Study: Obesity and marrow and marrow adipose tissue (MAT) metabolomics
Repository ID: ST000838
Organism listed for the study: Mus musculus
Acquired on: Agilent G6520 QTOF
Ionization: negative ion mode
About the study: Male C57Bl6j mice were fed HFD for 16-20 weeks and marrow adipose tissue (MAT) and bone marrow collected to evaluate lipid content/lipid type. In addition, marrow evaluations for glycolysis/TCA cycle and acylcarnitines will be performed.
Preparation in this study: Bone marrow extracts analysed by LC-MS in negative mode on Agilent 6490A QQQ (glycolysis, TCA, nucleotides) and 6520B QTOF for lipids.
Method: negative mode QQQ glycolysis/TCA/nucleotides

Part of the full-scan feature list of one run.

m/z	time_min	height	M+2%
472.253	16.79	1.6e3	-
531.299	16.79	1.3e3	-
517.286	16.80	1.5e3	-
248.045	16.80	1.3e3	-
445.243	16.80	1.1e3	-
546.317	16.80	9.8e2	-
329.090	16.82	1.6e3	-
259.924	16.84	1.1e3	-
352.860	16.84	9.2e2	-
272.884	16.84	7.3e2	-
499.280	16.85	1.1e3	-
664.336	16.85	7.7e2	-
464.271	16.85	7.5e2	-
290.910	16.87	1.5e3	-
294.892	16.89	1.1e3	-
528.291	16.89	8.9e2	-
499.285	16.89	8.9e2	-
235.924	16.89	8.8e2	-
389.128	16.89	8.7e2	-
191.021	16.90	1.5e3	-
225.072	16.90	1.5e3	-
326.025	16.90	1.4e3	-
421.229	16.90	9.4e2	-
544.297	16.90	8.8e2	-
504.295	16.92	1.5e3	-
459.309	16.92	7.5e2	-
331.102	16.94	1.1e3	-
219.090	16.94	9.2e2	-
288.070	16.95	1.0e3	-
260.924	16.95	8.3e2	-
458.222	16.95	8.3e2	-
418.233	16.97	1.2e3	-
233.061	16.97	1.1e3	-
136.937	16.97	1.1e3	-
221.846	16.97	8.5e2	-
173.078	16.97	8.5e2	-
543.295	16.97	7.9e2	-
502.264	16.99	1.3e3	-
270.900	16.99	1.2e3	-
161.047	16.99	1.1e3	-
416.272	17.00	1.1e3	-
219.088	17.00	9.7e2	-
276.935	17.00	9.7e2	-
189.078	17.00	8.7e2	-
161.844	17.00	8.0e2	-
545.295	17.00	7.9e2	-
180.990	17.00	7.9e2	-
673.345	17.02	1.2e3	-
205.073	17.02	1.2e3	-
419.216	17.02	1.2e3	-
173.082	17.02	1.2e3	-
579.332	17.02	9.7e2	-
344.011	17.02	8.7e2	-
145.052	17.03	1.3e3	-
516.288	17.03	1.1e3	-
344.008	17.03	9.7e2	-
527.284	17.03	9.6e2	-
358.158	17.03	8.7e2	-
159.846	17.03	7.6e2	-
119.017	17.05	1.1e3	-
291.096	17.05	7.6e2	-
485.268	17.07	1.1e3	-
203.092	17.07	7.9e2	-
511.282	17.07	7.3e2	-
168.988	17.08	1.5e3	-
331.106	17.08	1.4e3	-
473.269	17.08	1.3e3	-
442.871	17.08	1.1e3	-
421.218	17.08	8.9e2	-
329.093	17.10	1.4e3	-
253.017	17.10	1.2e3	-
477.270	17.10	8.9e2	-
270.939	17.10	8.2e2	-
544.306	17.10	8.2e2	-
664.340	17.10	7.7e2	-
316.063	17.12	1.1e3	-
445.243	17.12	1.1e3	-
514.292	17.12	1.0e3	-
420.225	17.12	7.7e2	-
177.042	17.13	1.4e3	-
663.350	17.13	1.2e3	-
196.998	17.13	8.0e2	-
519.289	17.13	7.7e2	-
272.888	17.13	7.6e2	-
288.073	17.13	7.6e2	-
464.274	17.13	7.4e2	-
195.995	17.15	1.1e3	-
390.250	17.15	8.7e2	-
238.985	17.17	8.7e2	-
472.249	17.18	1.4e3	-
209.067	17.18	9.2e2	-
155.949	17.20	1.2e3	-
194.999	17.22	1.5e3	-
326.023	17.22	9.4e2	-
475.289	17.22	9.1e2	-
491.279	17.22	7.8e2	-
502.269	17.23	1.3e3	-
71.015	17.25	1.5e3	-
418.232	17.25	1.1e3	-
279.039	17.25	7.6e2	-
445.237	17.25	7.5e2	-
318.982	17.27	1.4e3	-
139.033	17.27	1.0e3	-
289.102	17.27	8.6e2	-
637.340	17.28	1.0e3	-
532.318	17.30	9.9e2	-
331.923	17.30	7.8e2	-
605.349	17.30	7.7e2	-
471.259	17.32	8.6e2	-
421.226	17.32	8.2e2	-
341.038	17.33	1.0e3	-
326.027	17.33	8.9e2	-
419.217	17.35	1.1e3	-
514.299	17.35	9.2e2	-
367.890	17.35	7.4e2	-
486.255	17.37	1.3e3	-
331.105	17.37	1.1e3	-
294.893	17.37	1.1e3	-
415.185	17.37	7.6e2	-
591.330	17.37	7.4e2	-
259.925	17.38	1.1e3	-
528.299	17.38	8.6e2	-
617.351	17.38	8.3e2	-
545.297	17.38	7.7e2	-
250.982	17.40	1.4e3	-
276.931	17.40	8.0e2	-
402.999	17.42	1.2e3	-
499.283	17.42	1.2e3	-
348.887	17.42	1.0e3	-
317.103	17.42	9.2e2	-
516.286	17.42	8.8e2	-
168.991	17.43	1.4e3	-
347.095	17.43	1.3e3	-
289.098	17.43	9.3e2	-
259.819	17.43	8.5e2	-
678.102	17.43	8.0e2	-
170.943	17.43	7.7e2	-
347.091	17.45	1.6e3	-
276.056	17.45	9.0e2	-
177.039	17.45	8.5e2	-
514.292	17.45	8.3e2	-
664.339	17.47	7.9e2	-
408.285	17.47	7.7e2	-
391.576	17.48	1.2e3	-
248.047	17.48	1.1e3	-
680.120	17.48	9.7e2	-
233.062	17.48	9.4e2	-
792.142	17.48	9.0e2	-
784.396	17.48	8.5e2	-
288.072	17.48	8.5e2	-
297.826	17.50	1.4e3	-
331.111	17.52	1.2e3	-
673.350	17.52	1.1e3	-
477.273	17.52	1.0e3	-
519.281	17.52	8.0e2	-
445.250	17.53	1.3e3	-
516.290	17.53	1.1e3	-
212.933	17.53	9.7e2	-
253.020	17.53	9.4e2	-
329.030	17.53	8.8e2	-
671.339	17.55	1.6e3	-
325.177	17.55	8.4e2	-
316.066	17.58	1.3e3	-
293.894	17.58	1.2e3	-
261.059	17.58	1.1e3	-
276.052	17.58	1.0e3	-
459.311	17.58	9.1e2	-
195.035	17.58	8.1e2	-
138.984	17.60	1.7e3	-
348.880	17.60	1.2e3	-
699.360	17.60	9.9e2	37
474.253	17.60	9.7e2	-
329.097	17.62	1.1e3	-
637.350	17.62	1.1e3	-
332.920	17.62	1.1e3	-
253.016	17.62	1.0e3	-
491.281	17.62	9.9e2	-
415.180	17.62	7.3e2	-
270.901	17.63	1.4e3	-
207.017	17.63	1.3e3	-
447.273	17.63	1.1e3	-
765.347	17.63	7.5e2	-
581.356	17.63	7.4e2	-
389.124	17.65	1.2e3	-
390.133	17.65	8.8e2	-
475.287	17.65	8.1e2	-
360.147	17.65	8.0e2	-
276.058	17.65	7.8e2	-
486.259	17.66	1.5e3	-
284.270	17.66	1.1e3	-
421.232	17.66	7.8e2	-
533.312	17.66	7.4e2	-
673.341	17.68	1.0e3	-
288.072	17.70	9.1e2	-
326.025	17.71	1.2e3	-
464.277	17.71	9.5e2	-
471.263	17.71	9.5e2	-
306.999	17.71	8.7e2	-
323.005	17.80	8.4e2	-
264.043	17.81	1.4e3	-
